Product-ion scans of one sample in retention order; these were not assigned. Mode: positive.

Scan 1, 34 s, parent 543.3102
84.083 (3), 87.054 (3), 111.087 (3), 112.087 (2), 119.084 (2), 127.107 (4), 128.096 (5), 129.065 (3), 129.102 (100), 129.139 (14), 135.077 (2), 328.213 (2), 415.228 (13), 416.220 (7), 437.194 (67), 447.229 (9), 483.090 (8), 483.217 (6), 490.140 (5), 526.375 (5), 526.407 (21), 543.308 (86)

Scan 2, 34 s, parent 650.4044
119.086 (7), 135.079 (1), 203.143 (1), 219.173 (51), 235.082 (1), 236.136 (3), 236.162 (3), 281.139 (2), 295.120 (1), 387.175 (4), 409.161 (1), 415.213 (35), 432.233 (12), 437.192 (9), 438.196 (3), 453.168 (9), 454.174 (9), 455.157 (1), 455.181 (1), 590.164 (1), 614.225 (1), 650.402 (100)

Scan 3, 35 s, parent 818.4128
105.070 (2), 119.086 (11), 135.080 (3), 267.122 (2), 281.138 (6), 295.115 (1), 387.179 (26), 397.202 (2), 404.205 (16), 415.210 (100), 432.237 (50), 818.408 (27)

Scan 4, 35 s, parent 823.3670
409.160 (22), 437.192 (100), 453.167 (2), 823.363 (30)

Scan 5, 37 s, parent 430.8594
105.070 (3), 119.084 (23), 121.065 (6), 123.082 (3), 133.064 (100), 135.079 (25), 147.062 (3), 151.075 (3), 279.123 (62), 297.129 (68), 297.144 (23), 395.281 (11), 395.297 (11), 413.195 (16), 415.212 (89)

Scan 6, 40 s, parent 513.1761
58.067 (1), 98.975 (1), 99.092 (7), 119.086 (1), 124.991 (3), 185.011 (2), 215.037 (2), 229.053 (1), 233.048 (2), 259.064 (3), 277.073 (1), 289.072 (1), 319.083 (3), 327.208 (1), 328.202 (1), 379.106 (4), 415.209 (2), 437.195 (1), 453.159 (30), 453.235 (1), 455.168 (2), 513.177 (100)

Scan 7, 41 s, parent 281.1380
57.036 (5), 61.031 (6), 69.035 (18), 79.056 (2), 81.035 (2), 83.049 (5), 85.030 (8), 91.056 (16), 99.046 (3), 100.973 (3), 105.069 (11), 107.086 (48), 111.046 (6), 119.086 (6), 127.089 (3), 129.053 (9), 133.065 (57), 135.081 (100), 147.066 (14), 161.083 (3), 263.129 (5), 281.141 (94)

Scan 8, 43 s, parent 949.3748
437.192 (6), 453.167 (100), 475.149 (21), 535.170 (41), 535.234 (3), 851.389 (1), 867.377 (1), 889.347 (44), 889.456 (1), 949.375 (31)

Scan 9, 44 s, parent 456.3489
88.114 (100), 133.086 (8), 327.205 (17), 421.317 (8), 439.329 (51), 454.839 (6), 456.353 (66)

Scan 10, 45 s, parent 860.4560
119.085 (8), 133.101 (4), 135.080 (2), 281.139 (3), 295.154 (2), 411.207 (1), 415.209 (20), 429.225 (100), 432.236 (9), 437.190 (4), 438.193 (2), 445.105 (1), 445.228 (2), 445.245 (3), 446.094 (2), 446.251 (56), 453.163 (2), 454.171 (2), 455.176 (2), 473.269 (2), 474.284 (6), 860.453 (32)

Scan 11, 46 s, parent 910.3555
388.186 (2), 437.194 (53), 438.195 (59), 453.161 (12), 454.160 (2), 454.179 (5), 478.172 (2), 495.156 (78), 495.212 (6), 495.229 (19), 496.177 (100), 496.227 (9), 496.250 (10), 496.293 (4), 496.316 (2), 496.357 (2), 514.316 (2), 524.263 (2), 524.293 (2), 874.376 (15), 890.316 (2), 910.349 (54)

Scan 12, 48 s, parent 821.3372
407.139 (11), 407.183 (46), 437.194 (64), 453.168 (100)

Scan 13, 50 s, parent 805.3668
391.169 (11), 407.184 (2), 421.215 (1), 437.193 (100), 453.164 (1), 805.368 (33)

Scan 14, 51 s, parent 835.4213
287.145 (2), 419.186 (2), 420.185 (3), 420.225 (1), 421.211 (100), 437.195 (91), 438.197 (1), 439.204 (1), 453.168 (2)

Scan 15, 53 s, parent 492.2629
59.063 (1), 88.114 (25), 104.110 (1), 155.112 (1), 184.072 (13), 251.048 (1), 307.106 (4), 363.172 (10), 410.151 (1), 419.237 (2), 432.091 (1), 432.107 (1), 433.172 (1), 439.320 (1), 447.199 (2), 474.121 (2), 474.297 (5), 475.181 (1), 475.207 (2), 475.233 (4), 475.300 (11), 492.269 (100)

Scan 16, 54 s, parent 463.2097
59.063 (15), 119.087 (2), 120.090 (2), 121.084 (1), 135.090 (1), 136.083 (2), 284.157 (2), 342.904 (1), 359.191 (1), 365.134 (2), 380.961 (1), 381.109 (9), 381.344 (2), 403.208 (2), 417.210 (2), 418.219 (4), 430.087 (3), 445.311 (3), 446.120 (2), 446.226 (3), 463.212 (100)

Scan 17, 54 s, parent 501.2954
59.062 (7), 88.115 (4), 89.118 (1), 97.077 (2), 100.109 (1), 102.130 (7), 103.131 (3), 117.073 (1), 119.085 (5), 135.082 (2), 256.187 (1), 303.163 (1), 415.204 (4), 419.188 (11), 435.155 (1), 441.279 (2), 445.159 (1), 484.240 (2), 484.348 (6), 499.721 (1), 501.298 (100)

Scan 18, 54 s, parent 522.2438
88.113 (2), 105.071 (3), 119.050 (2), 147.117 (1), 260.990 (5), 265.111 (2), 337.023 (10), 385.164 (3), 393.087 (38), 449.150 (100), 466.171 (2), 505.221 (23), 522.243 (30)

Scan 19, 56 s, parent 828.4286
119.086 (22), 135.080 (5), 251.139 (7), 263.127 (25), 372.305 (7), 397.198 (83), 399.194 (4), 413.204 (3), 414.228 (100), 415.207 (99), 424.169 (6), 427.214 (8), 430.246 (6), 430.309 (3), 432.235 (56), 437.193 (22), 438.195 (18), 454.182 (3), 460.260 (10), 725.141 (4), 768.231 (5), 828.420 (44)

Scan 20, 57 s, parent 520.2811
88.114 (29), 104.104 (2), 119.084 (2), 184.073 (9), 185.073 (3), 186.078 (3), 217.099 (8), 315.136 (2), 353.187 (2), 417.205 (2), 437.180 (1), 438.194 (6), 438.211 (4), 447.170 (4), 447.202 (3), 460.167 (1), 460.185 (2), 475.277 (1), 502.322 (4), 503.231 (92), 503.277 (5), 520.279 (100)

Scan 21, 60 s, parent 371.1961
59.063 (65), 88.114 (3), 119.087 (3), 133.065 (3), 142.080 (5), 145.101 (2), 151.078 (3), 157.095 (5), 157.107 (3), 159.113 (3), 173.131 (2), 175.015 (15), 185.131 (17), 203.137 (3), 221.151 (5), 231.079 (5), 241.181 (2), 259.071 (4), 259.082 (2), 268.261 (17), 315.133 (36), 371.198 (100)

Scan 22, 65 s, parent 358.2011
59.062 (2), 88.112 (2), 133.064 (2), 149.022 (5), 165.068 (4), 173.131 (7), 191.146 (4), 205.085 (3), 229.043 (4), 233.031 (2), 247.049 (2), 256.967 (2), 263.148 (2), 265.062 (2), 285.127 (2), 313.143 (15), 323.210 (2), 323.276 (3), 341.092 (100), 341.182 (7), 341.220 (8), 358.202 (58)

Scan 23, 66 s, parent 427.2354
59.063 (25), 88.111 (8), 88.117 (2), 89.113 (6), 100.114 (3), 105.028 (2), 119.085 (4), 133.065 (4), 149.026 (2), 230.243 (3), 233.190 (1), 262.977 (1), 302.153 (1), 302.948 (2), 340.273 (1), 344.988 (9), 356.260 (2), 409.234 (3), 427.237 (100)

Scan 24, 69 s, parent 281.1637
57.073 (5), 65.042 (2), 67.061 (2), 98.977 (4), 122.033 (5), 123.035 (3), 127.088 (3), 137.084 (4), 149.023 (60), 150.026 (73), 151.028 (100), 159.070 (3), 161.029 (5), 169.040 (2), 179.091 (3), 206.095 (3), 207.091 (14), 221.084 (4), 221.141 (2), 239.141 (2), 263.240 (2), 281.166 (29)

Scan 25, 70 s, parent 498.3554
83.085 (2), 89.060 (2), 100.113 (8), 101.094 (1), 101.118 (1), 102.129 (2), 133.084 (3), 184.074 (2), 186.079 (1), 199.071 (12), 283.178 (3), 299.161 (17), 327.200 (8), 338.113 (2), 344.948 (3), 372.972 (3), 399.251 (100), 463.367 (2), 480.331 (1), 481.372 (7), 498.355 (54)

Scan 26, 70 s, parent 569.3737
86.097 (4), 104.107 (15), 105.110 (4), 124.999 (5), 184.073 (100), 185.076 (26), 482.324 (2), 551.333 (45), 567.533 (3)

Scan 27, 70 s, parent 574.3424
86.100 (1), 104.108 (2), 149.023 (36), 204.045 (2), 205.087 (31), 223.095 (3), 223.103 (3), 262.076 (3), 279.159 (100), 296.188 (7), 296.255 (8), 335.171 (4), 457.243 (2), 507.250 (4), 515.278 (22), 542.326 (2), 542.342 (2), 556.304 (2), 558.293 (4), 566.323 (10), 566.336 (2), 574.350 (74)

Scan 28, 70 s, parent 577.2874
59.064 (15), 104.109 (6), 133.085 (8), 178.117 (4), 184.069 (14), 184.080 (2), 233.187 (9), 234.194 (4), 236.132 (5), 277.219 (8), 278.215 (5), 309.181 (4), 419.167 (5), 419.181 (6), 448.266 (19), 480.402 (3), 494.323 (13), 519.328 (9), 520.339 (7), 560.391 (66), 575.490 (6), 577.296 (100)

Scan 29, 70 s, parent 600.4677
89.063 (3), 104.106 (2), 133.088 (6), 177.110 (2), 184.072 (7), 302.147 (3), 371.224 (3), 415.257 (19), 479.165 (2), 479.195 (4), 483.244 (5), 499.212 (2), 540.232 (3), 542.310 (12), 542.332 (7), 567.330 (2), 570.289 (15), 570.788 (2), 583.425 (2), 583.456 (3), 598.273 (2), 600.465 (100)

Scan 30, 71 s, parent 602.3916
104.108 (2), 184.073 (14), 526.330 (6), 544.340 (100), 602.395 (14)

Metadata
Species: Rattus norvegicus
This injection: sex: Male; strain: low capacity runner (LCR); time: 14 week of age; material: plasma; treatment: untrained control; method: RP LC-QTOF
Project: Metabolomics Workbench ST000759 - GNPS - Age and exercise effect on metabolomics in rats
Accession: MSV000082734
